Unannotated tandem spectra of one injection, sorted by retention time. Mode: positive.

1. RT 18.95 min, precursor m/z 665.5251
{"ions": {"423.3959": 10000,"409.3735": 7251,"177.1591": 3721,"109.0985": 3467,"231.2077": 2942,"149.1295": 2734,"187.1403": 2703,"191.1760": 2639,"203.1737": 2083,"299.2616": 2019,"405.3374": 2003,"95.0791": 1749,"147.1179": 1589,"257.2237": 1573,"210.0789": 1351,"297.2538": 1304,"202.1877": 1240,"189.1541": 1224,"152.0728": 1129,"205.1944": 1113,"229.1492": 1097,"162.1150": 1049}}

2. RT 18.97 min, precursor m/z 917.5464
{"ions": {"589.2435": 10000,"917.5414": 6030,"590.2457": 2461,"675.2791": 1547,"529.2205": 1062,"883.5369": 418,"676.2825": 404,"530.2257": 206,"487.2126": 176,"884.5265": 169,"674.2694": 133,"607.2523": 129,"561.2448": 104,"899.5290": 102}}

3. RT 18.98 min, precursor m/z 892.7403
{"ions": {"597.4892": 10000,"595.4738": 5396,"892.7419": 3572,"598.4931": 2883,"261.2210": 2676,"875.7166": 1613,"596.4767": 1339,"135.1162": 793,"95.0862": 710,"263.2374": 700,"876.7168": 657,"121.1017": 640,"243.2114": 626,"335.2584": 617,"259.2045": 569,"81.0701": 548,"109.1020": 534,"149.1332": 461,"107.0859": 453,"599.5051": 424,"133.0992": 408,"161.1336": 388}}

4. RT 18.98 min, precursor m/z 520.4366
{"ions": {"195.0656": 10000,"177.0549": 9526,"503.4117": 4177,"504.4113": 947,"145.0278": 608,"196.0693": 576,"178.0577": 466,"117.0339": 139,"71.0877": 136,"149.0635": 116}}

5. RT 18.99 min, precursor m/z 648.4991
{"ions": {"205.0854": 10000,"409.3842": 5107,"223.0965": 4915,"177.0912": 1934,"187.0760": 1348,"137.1323": 654,"205.1949": 649,"206.0945": 647,"410.3894": 601,"159.0446": 506,"109.1006": 446,"191.1800": 435,"95.0890": 434,"224.1006": 425,"179.1841": 414,"285.2574": 407,"149.0982": 404,"177.1671": 374,"217.1937": 356,"149.1330": 351,"259.2430": 349,"231.2143": 337}}

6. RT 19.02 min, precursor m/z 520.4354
{"ions": {"195.0659": 10000,"177.0552": 8643,"503.4111": 6035,"504.4130": 1168,"196.0689": 572,"145.0293": 499,"178.0578": 473}}

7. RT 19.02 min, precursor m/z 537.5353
{"ions": {"537.5357": 10000,"299.3058": 7339,"282.2803": 4500,"281.2958": 4412,"300.3080": 621,"283.2863": 478,"519.5222": 196,"254.2435": 100}}

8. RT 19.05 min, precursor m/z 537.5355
{"ions": {"537.5369": 10000,"299.3065": 5713,"282.2798": 3760,"281.2953": 3643,"300.3088": 581,"283.2830": 246,"254.2469": 117,"519.5262": 108,"271.2755": 91,"327.3333": 78}}

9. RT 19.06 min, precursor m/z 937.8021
{"ions": {"409.3830": 10000,"410.3850": 1870,"219.2143": 1256,"205.1947": 933,"191.1784": 775,"137.1329": 721,"177.1630": 706,"163.1482": 577,"95.0852": 529,"149.1325": 464,"259.2425": 446,"203.1812": 381,"109.1014": 370,"123.1171": 320,"217.1936": 298,"231.2100": 267,"151.1496": 257,"229.1958": 253,"179.1805": 241,"257.2250": 234,"135.1179": 223,"147.1165": 215}}

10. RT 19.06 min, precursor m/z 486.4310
{"ions": {"409.3835": 10000,"410.3871": 2288,"191.1793": 1163,"137.1325": 960,"205.1947": 925,"219.2108": 874,"469.4042": 870,"177.1635": 740,"259.2414": 629,"217.1967": 599,"149.1323": 526,"95.0857": 485,"163.1483": 463,"203.1794": 462,"179.1782": 399,"229.1942": 367,"123.1155": 330,"231.2086": 306,"109.1008": 305,"271.2425": 282,"189.1638": 268,"151.1469": 249}}

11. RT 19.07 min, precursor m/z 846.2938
{"ions": {"239.0944": 10000,"295.1022": 7432,"369.1215": 6519,"221.0851": 3704,"225.0432": 1908,"299.0619": 1814,"167.0549": 1475,"370.1214": 1338,"443.1399": 1230,"240.0954": 1106,"313.1136": 1086,"296.1054": 1068,"846.2966": 988,"149.0436": 527,"355.0690": 525,"223.0647": 478,"683.6476": 439,"207.0350": 418,"226.0428": 330,"222.0803": 302,"281.0540": 282,"829.2590": 231}}

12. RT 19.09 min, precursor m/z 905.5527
{"ions": {"577.2468": 10000,"549.2538": 3348,"578.2469": 1856,"627.2399": 920,"576.2733": 718,"577.3555": 628,"517.2219": 516,"239.1020": 499,"95.0890": 494,"577.3243": 482,"609.2301": 465,"579.5336": 432,"221.0879": 426,"605.5498": 426,"626.2311": 421,"608.2588": 415,"165.0888": 409,"166.1300": 409,"243.1749": 404,"283.1966": 393,"626.2706": 381,"548.4492": 376}}

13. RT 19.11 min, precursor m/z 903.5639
{"ions": {"903.5664": 10000,"625.2648": 1311,"607.2613": 570,"608.2581": 558,"624.2507": 544,"565.2543": 522,"626.2535": 218,"627.2535": 203,"379.3898": 112,"885.5511": 112,"886.5835": 108,"577.2336": 106,"175.1276": 103,"595.2602": 103,"575.2749": 94,"173.1382": 88,"295.0977": 78,"211.8101": 77,"97.0627": 75,"623.2338": 75,"606.5147": 73,"71.0936": 72}}

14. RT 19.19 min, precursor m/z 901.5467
{"ions": {"589.2419": 10000,"590.2451": 2737,"901.5488": 2163,"883.5359": 688,"623.2532": 351,"529.2148": 332,"561.2495": 143,"591.2534": 134,"487.2144": 131,"530.2159": 130,"884.5360": 109}}

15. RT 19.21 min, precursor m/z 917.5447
{"ions": {"589.2430": 10000,"917.5382": 6313,"590.2441": 2034,"561.2522": 1451,"675.2752": 765,"562.2541": 522,"606.2794": 510,"633.2743": 277,"529.2236": 231,"589.3281": 215,"676.2787": 180,"607.2509": 165,"883.5340": 155,"639.2450": 151,"520.2480": 145,"591.2372": 131,"545.2200": 121,"607.3054": 119,"534.2218": 112,"674.2574": 107,"501.2179": 103}}

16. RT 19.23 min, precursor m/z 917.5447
{"ions": {"589.2433": 10000,"917.5439": 4980,"590.2435": 2422,"561.2463": 1591,"675.2798": 665,"562.2518": 390,"606.2881": 298,"529.2236": 260,"676.2880": 153,"899.5408": 125,"607.2496": 120,"633.2788": 102}}

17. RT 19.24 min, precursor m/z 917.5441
{"ions": {"589.2440": 10000,"917.5398": 4841,"590.2443": 2339,"561.2489": 1903,"675.2838": 710,"562.2469": 524,"606.2893": 242,"676.2714": 158,"607.2467": 154,"674.2612": 140,"883.5304": 127,"530.2217": 126,"674.2889": 126,"633.2686": 109,"607.2827": 106,"883.5632": 106}}

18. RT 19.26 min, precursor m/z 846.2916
{"ions": {"239.0945": 10000,"369.1209": 6216,"295.1021": 6157,"221.0826": 3335,"225.0435": 1885,"313.1145": 1575,"846.2907": 1526,"299.0581": 1259,"370.1273": 1209,"296.1057": 1080,"240.0983": 1069,"443.1351": 909,"167.0570": 807,"149.0427": 775,"223.0626": 609,"239.1328": 411,"355.0760": 372,"297.0785": 341,"295.1558": 307,"281.0492": 271,"147.0651": 267,"517.1555": 207}}

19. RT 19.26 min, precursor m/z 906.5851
{"ions": {"906.5813": 10000,"161.1285": 393,"81.0691": 390,"429.0856": 344,"573.4947": 316,"95.0495": 308,"355.0671": 281,"504.1226": 270,"277.2213": 262,"88.0799": 218,"102.8979": 196,"110.1059": 196,"149.8587": 194,"231.8552": 194,"135.1138": 188,"117.1013": 186,"275.1980": 186,"227.1303": 177,"127.1070": 172,"147.1142": 172,"185.1359": 172,"615.4911": 172}}

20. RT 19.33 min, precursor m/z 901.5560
{"ions": {"901.5492": 10000,"589.2440": 1675,"590.2479": 419,"623.2431": 276,"561.2665": 271,"606.2780": 208,"469.2373": 179,"395.1577": 160,"117.0666": 146,"217.1608": 146,"593.2747": 141,"109.0986": 138,"520.2497": 131,"175.1302": 130,"439.3421": 116,"624.2650": 114,"95.0577": 104,"91.0426": 102,"134.0918": 100,"293.0959": 100,"869.4994": 97,"293.1537": 87}}

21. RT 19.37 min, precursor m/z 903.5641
{"ions": {"903.5613": 10000,"625.2655": 1312,"635.2792": 346,"675.3218": 344,"590.2455": 235,"593.2807": 207,"626.2635": 203,"111.1177": 131,"625.3382": 116,"439.3578": 112,"636.2878": 111,"565.2572": 100,"676.3081": 95,"181.1179": 93,"520.2233": 87,"109.1007": 80,"79.0570": 76,"238.2186": 76,"565.2229": 73,"592.2626": 73,"674.3153": 71,"336.2291": 70}}

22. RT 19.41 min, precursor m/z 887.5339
{"ions": {"887.5368": 10000,"379.3926": 3547,"609.2306": 3416,"380.3936": 1433,"610.2550": 540,"517.2160": 450,"95.0838": 363,"859.5504": 313,"209.0758": 311,"173.1327": 303,"231.1014": 300,"608.2719": 298,"549.1961": 292,"608.2158": 221,"123.1201": 213,"221.1479": 208,"379.4610": 203,"179.1821": 200,"271.2052": 179,"313.7195": 179,"118.0905": 176,"158.1190": 158}}

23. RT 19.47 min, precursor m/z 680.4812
{"ions": {"663.4507": 10000,"607.3889": 3687,"664.4540": 2773,"551.3269": 1212,"608.3923": 903,"495.2614": 475,"663.5380": 323,"552.3287": 276,"461.3582": 137,"439.2058": 130,"444.3593": 113,"496.2674": 109,"462.3558": 104,"607.4746": 101}}

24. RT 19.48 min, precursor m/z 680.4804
{"ions": {"663.4517": 10000,"607.3890": 3616,"664.4541": 3020,"551.3252": 1454,"608.3920": 934,"495.2631": 497,"552.3296": 346}}

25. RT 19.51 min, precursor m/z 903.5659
{"ions": {"903.5635": 10000,"575.2642": 2246,"661.3023": 1912,"576.2668": 573,"515.2397": 388,"660.2931": 388,"885.5468": 370,"662.3054": 299,"886.5576": 206,"869.5461": 133,"593.2816": 133,"548.2720": 86,"575.3545": 82,"870.5562": 81,"624.2588": 79,"871.5407": 78,"661.3871": 72,"635.2715": 71,"516.2369": 69,"473.2389": 56,"625.2490": 56}}

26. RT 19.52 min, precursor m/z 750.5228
{"ions": {"88.0757": 10000,"750.5206": 4297,"663.4519": 4055,"664.4557": 983,"607.3872": 902,"161.1312": 309,"89.0820": 264,"88.1114": 239,"551.3263": 219,"199.1477": 215,"608.4009": 188,"173.1338": 166,"121.0927": 159,"269.2309": 159,"87.0919": 143,"408.3406": 134,"423.3721": 123,"441.3636": 123,"261.7242": 117,"114.0028": 116,"117.0830": 116,"135.1044": 114}}

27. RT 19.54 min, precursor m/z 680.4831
{"ions": {"663.4562": 10000,"664.4573": 3535,"607.3911": 2181,"551.3286": 639,"608.3925": 618,"495.2632": 187,"552.3262": 122}}

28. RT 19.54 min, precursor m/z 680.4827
{"ions": {"663.4562": 10000,"664.4568": 3650,"607.3905": 2186,"608.3931": 602,"551.3260": 598,"495.2660": 170,"552.3278": 123}}

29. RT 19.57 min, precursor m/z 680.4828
{"ions": {"663.4503": 10000,"607.3893": 2395,"664.4532": 2307,"551.3235": 810,"608.3890": 778,"495.2642": 228,"664.5406": 139,"663.5930": 117,"552.3244": 114}}

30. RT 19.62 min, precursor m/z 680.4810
{"ions": {"663.4475": 10000,"664.4495": 2991,"607.3834": 2238,"551.3195": 899,"608.3893": 582,"462.3539": 297,"444.3507": 242,"644.5220": 195,"495.2539": 175,"662.5307": 147,"662.6091": 132,"552.3277": 116}}

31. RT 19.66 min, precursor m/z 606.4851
{"ions": {"409.3810": 10000,"423.3616": 4631,"177.1638": 2634,"137.1300": 2615,"205.1934": 2469,"109.0991": 1921,"405.3493": 1870,"259.2412": 1802,"410.3799": 1610,"189.1629": 1591,"219.2109": 1591,"149.1339": 1520,"135.1168": 1365,"181.0845": 1302,"179.1771": 1248,"123.1173": 1131,"121.1018": 1128,"95.0865": 1040,"163.0756": 950,"257.2214": 927,"187.1449": 878,"203.1817": 878}}

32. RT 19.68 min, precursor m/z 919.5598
{"ions": {"919.5584": 10000,"622.2776": 1160,"578.2880": 619,"901.5499": 466,"902.5521": 343,"591.2592": 323,"563.2660": 265,"623.4918": 244,"506.2664": 223,"623.2812": 184,"579.2926": 148,"624.5003": 146,"535.2634": 145,"477.2556": 143,"592.2662": 138,"536.2452": 137,"518.2258": 114,"596.4748": 106,"534.2608": 105,"651.2762": 96,"503.2451": 88,"609.2690": 79}}

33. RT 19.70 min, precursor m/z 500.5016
{"ions": {"341.3410": 10000,"125.1319": 9878,"143.1415": 4897,"165.0535": 2396,"359.3482": 2054,"83.0863": 1609,"342.3434": 1447,"142.1273": 1128,"147.0437": 1128,"483.4805": 832,"141.1287": 745,"126.1377": 647,"465.4752": 583,"409.3912": 342,"124.1181": 340,"360.3507": 290,"84.0881": 237,"144.1437": 236,"305.2350": 220,"123.1133": 212,"95.0946": 209,"184.1309": 172}}

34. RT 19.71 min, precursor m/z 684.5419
{"ions": {"495.4377": 10000,"439.3057": 7183,"496.4445": 2233,"81.0356": 1180,"440.3059": 960,"684.5397": 837,"95.0865": 616,"95.0498": 503,"211.2085": 396,"495.5120": 276,"397.3768": 251,"109.1064": 232,"495.5198": 208,"135.1197": 199,"121.1037": 178,"137.1346": 171,"410.3856": 170,"113.0582": 141,"111.1192": 119,"257.2271": 118,"339.2498": 112,"409.3829": 110}}

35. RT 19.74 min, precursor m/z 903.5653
{"ions": {"903.5605": 10000,"606.2828": 1642,"520.2443": 1041,"575.2652": 690,"593.2701": 510,"607.2847": 299,"886.5594": 258,"885.5452": 245,"635.2822": 235,"533.2532": 194,"521.2461": 181,"460.2190": 167,"519.2410": 155,"605.2696": 151,"594.2719": 139,"594.2901": 130,"492.2577": 126,"515.2361": 125,"576.2689": 122,"548.2786": 109,"594.2523": 106,"887.5583": 74}}

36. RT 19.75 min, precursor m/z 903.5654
{"ions": {"903.5612": 10000,"606.2812": 1390,"520.2398": 745,"575.2625": 671,"593.2739": 349,"886.5422": 334,"885.5543": 307,"635.2814": 272,"519.2350": 210,"605.2789": 206,"607.2835": 203,"515.2436": 183,"576.2639": 163,"521.2501": 145,"492.2526": 142,"533.2482": 131,"625.2602": 100,"594.2657": 96,"547.2686": 84,"548.2701": 68,"635.3556": 62,"460.2236": 56}}

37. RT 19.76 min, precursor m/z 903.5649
{"ions": {"903.5637": 10000,"606.2803": 1525,"520.2421": 760,"575.2634": 697,"593.2744": 490,"607.2804": 364,"885.5679": 305,"885.5279": 290,"521.2497": 288,"886.5433": 274,"605.2703": 231,"533.2523": 178,"519.2380": 166,"460.2224": 146,"515.2293": 140,"576.2746": 135,"594.2781": 125,"547.2662": 116,"492.2504": 115,"635.2748": 103,"623.2729": 88,"635.3019": 83}}

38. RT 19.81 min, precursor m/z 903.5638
{"ions": {"903.5597": 10000,"575.2595": 1713,"625.2565": 1060,"576.2692": 526,"606.2802": 467,"520.2369": 399,"547.2631": 356,"885.5444": 302,"661.3011": 300,"147.0449": 247,"626.2681": 237,"886.5464": 234,"624.2446": 224,"593.2853": 222,"515.2430": 153,"594.2557": 150,"548.2681": 149,"593.2317": 143,"870.5608": 137,"148.0427": 135,"591.2574": 124,"521.2461": 107}}

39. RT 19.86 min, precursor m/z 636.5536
{"ions": {"339.2861": 10000,"337.2717": 8203,"601.5089": 6587,"341.3005": 1874,"602.5143": 1520,"335.2545": 1201,"261.2203": 1070,"95.0835": 790,"340.2897": 790,"263.2338": 651,"338.2672": 547,"83.0862": 501,"109.0991": 462,"619.5282": 409,"601.6022": 399,"219.1765": 365,"247.2396": 324,"121.1024": 316,"123.1125": 316,"191.1747": 289,"135.1187": 284,"161.1297": 270}}

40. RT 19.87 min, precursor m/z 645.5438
{"ions": {"427.3546": 10000,"165.0891": 9487,"428.3550": 1962,"205.1198": 1487,"345.2675": 751,"219.1310": 645,"166.0912": 563,"83.0836": 547,"95.0844": 535,"191.1055": 477,"231.1304": 474,"203.1411": 469,"177.0872": 422,"357.2741": 370,"315.2284": 335,"111.1142": 310,"149.0905": 296,"203.1019": 294,"187.1310": 293,"627.5219": 291,"399.3236": 287,"409.3407": 282}}

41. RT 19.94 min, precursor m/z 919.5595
{"ions": {"919.5549": 10000,"591.2557": 6392,"677.2926": 1555,"592.2597": 1445,"531.2324": 370,"678.2969": 338,"591.3493": 181,"609.2703": 176,"676.2876": 159,"659.2826": 152,"559.2399": 148,"477.2596": 148,"623.5017": 123,"902.5491": 123,"503.2384": 114,"532.2354": 105,"573.2406": 95,"595.4601": 87,"149.1313": 87,"504.2327": 71,"591.1126": 68}}

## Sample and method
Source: Euphorbia acanthothamnos
Acquired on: maXis
Study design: Pooled ethyl acetate extracts of 43 Euphorbia species from a botanical garden greenhouse were profiled by LC-MS/MS to compare specialized metabolite diversity across species and subgeneric clades. The design is a species survey with one pooled extract per species.
Run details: material: whole plant, pooled specimens; extract: ethyl acetate then acetonitrile; method: LC-MS/MS reverse phase C18, ESI positive, qTOF maXis II; setting: botanical garden greenhouse
Project: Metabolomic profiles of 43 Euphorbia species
